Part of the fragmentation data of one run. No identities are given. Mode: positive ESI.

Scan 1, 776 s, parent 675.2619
<mz>117.0900 146.1138 184.0754 217.0511 252.2700 264.2592 268.0917 283.2762 292.2986 293.3032 294.3152 312.1012 336.2339 337.2662 339.2844 379.0824 393.1475 407.1418 435.8126 469.1953 543.1437 600.4167 637.2952 638.4125 654.4537 655.2880 658.6584 675.2653</mz>
<height>154 159 249 147 128 130 128 223 215 140 123 140 133 147 201 128 128 246 123 130 130 128 218 123 128 140 137 999</height>

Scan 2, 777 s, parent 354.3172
<mz>93.0358 95.0348 99.0637 107.0854 113.0778 123.1122 125.0006 135.0779 135.1218 139.1114 151.1446 174.9923 181.1943 184.0734 185.0776 186.0752 230.1419 230.9340 234.1836 264.2670 265.2641 295.2756 313.2884 331.3026 332.3045 337.1383 350.3102 354.3146</mz>
<height>219 189 171 165 165 207 219 171 186 207 183 177 186 917 271 180 195 210 228 999 219 423 411 786 231 186 219 305</height>

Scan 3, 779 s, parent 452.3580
<mz>96.0878 107.0833 148.0616 161.0603 171.0415 185.0940 187.0748 195.0821 195.1226 199.1191 200.0768 211.1120 212.0604 213.0887 225.1277 229.1220 237.1313 253.1420 263.2832 269.1569 337.1674 361.0269 412.7136 426.2953 444.0927 449.3420 450.3447 452.3602</mz>
<height>307 262 450 341 297 277 638 317 341 351 336 440 297 327 747 322 386 322 297 302 287 287 267 317 356 737 470 999</height>

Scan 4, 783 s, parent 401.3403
<mz>103.9530 105.0715 124.9993 131.0874 131.9747 132.1008 133.1003 137.1558 143.0867 145.1024 159.0751 159.1162 171.1143 175.1073 176.1142 177.1260 184.0718 186.0751 189.1208 211.1443 239.1774 264.2697 303.2656 350.0338 378.0060 384.3308 399.2451 401.3402</mz>
<height>34 41 114 50 37 46 37 35 36 53 35 53 42 111 69 58 198 39 35 42 54 56 68 35 53 86 72 999</height>

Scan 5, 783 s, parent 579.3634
<mz>114.0957 132.1208 137.1023 137.1372 184.0713 184.1010 211.1611 217.0480 219.2059 300.9162 315.2907 323.1609 354.3350 435.3310 436.2522 438.7511 449.3360 457.3181 488.3107 489.3160 509.2842 521.3063 548.7166 562.3976 564.5005 565.4470 577.3682 579.3635</mz>
<height>107 105 97 97 126 109 107 115 120 117 124 117 103 122 109 99 105 101 99 140 115 107 146 134 146 105 124 999</height>

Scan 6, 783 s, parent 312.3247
<mz>100.0782 100.9531 102.0928 116.1055 124.0897 124.9726 135.0755 139.9896 149.0598 165.1603 172.0960 174.1019 176.9409 188.0299 190.0962 213.1154 221.7442 225.0421 264.9339 270.1589 279.1644 280.1664 284.2968 293.2825 295.1817 297.1316 297.2481 312.3244</mz>
<height>59 53 74 76 71 46 47 52 49 47 56 53 63 46 54 59 48 55 52 62 149 56 60 49 61 49 50 999</height>

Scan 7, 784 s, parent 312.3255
<mz>52.9332 102.0928 107.0832 115.9633 116.1050 120.0498 131.0013 135.0847 149.0659 149.1860 172.0907 179.0093 190.8863 198.0826 200.1583 206.2048 210.9935 217.0128 239.2296 254.1473 256.2604 260.8664 263.0703 271.0287 279.1703 280.1643 282.1694 312.3277</mz>
<height>119 128 117 134 251 119 108 136 238 111 166 106 136 149 106 106 130 132 106 115 136 138 111 121 249 142 111 999</height>

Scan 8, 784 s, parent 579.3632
<mz>98.0956 117.0641 123.0842 127.0769 133.1006 181.0302 197.0589 225.1643 227.0115 251.1061 264.2710 265.1701 276.2735 288.0262 336.3246 356.1146 379.2755 383.3357 417.6549 436.2978 465.3233 467.3581 488.3291 537.3262 550.1656 564.4942 577.3815 579.3636</mz>
<height>130 115 109 140 126 142 113 117 126 132 109 124 124 109 218 138 105 155 165 134 132 113 113 111 126 136 132 999</height>

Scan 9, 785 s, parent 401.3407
<mz>44.9905 95.0851 105.0687 107.0853 109.1003 119.0825 121.0986 145.0997 157.1005 175.1081 176.1168 184.0724 185.0743 187.1232 189.1252 203.1399 205.9081 211.1495 264.2731 266.2686 354.9826 365.3130 367.9959 377.9956 378.9955 384.3288 390.2680 401.3393</mz>
<height>46 49 137 75 116 63 60 60 50 138 49 145 64 51 54 48 46 54 105 46 46 57 100 49 73 84 58 999</height>

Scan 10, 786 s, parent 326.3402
<mz>115.9612 119.0533 135.9294 136.1264 166.9791 177.1630 187.8037 189.1272 195.0559 195.1698 196.2404 213.0559 214.0624 228.1120 228.8963 231.9893 238.8762 240.8761 243.8831 245.8856 250.1180 256.2643 257.2640 260.0579 267.2686 322.9430 323.3110 326.3405</mz>
<height>48 52 60 54 45 45 43 52 43 44 42 46 46 47 41 49 52 56 75 52 54 229 47 45 48 44 44 999</height>

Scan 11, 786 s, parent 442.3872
<mz>145.0966 163.1127 170.1561 171.1402 174.0862 184.0712 200.1723 214.1790 217.1769 219.1721 219.2058 227.2032 232.1891 241.1119 242.2120 255.1034 256.0631 285.0919 298.2715 311.1570 312.2343 328.0103 359.0259 386.3429 399.2482 422.2844 423.3903 429.0946</mz>
<height>118 168 125 148 141 129 141 999 134 157 166 122 251 134 145 125 155 131 205 129 138 187 300 125 210 138 212 136</height>

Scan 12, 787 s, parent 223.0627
<mz>87.0310 124.1095 135.1124 141.9330 143.0446 149.0476 159.0784 160.9517 162.9527 162.9774 165.0580 180.9373 182.9590 184.0208 189.0178 191.0006 191.9965 194.9864 196.9733 197.9697 205.0132 207.0323 207.0619 208.0347 209.0105 210.0109 214.0012 223.0635</mz>
<height>112 136 119 231 146 146 146 117 144 115 115 136 146 148 212 700 115 119 170 125 138 999 119 235 749 282 138 683</height>

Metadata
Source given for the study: mixed oral bacterial isolates
Acquired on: maXis
Preparation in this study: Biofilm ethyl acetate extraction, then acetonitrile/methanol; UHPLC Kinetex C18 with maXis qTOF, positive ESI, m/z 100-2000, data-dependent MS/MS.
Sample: medium: SHI medium with sucrose; material: biofilm extract
Title: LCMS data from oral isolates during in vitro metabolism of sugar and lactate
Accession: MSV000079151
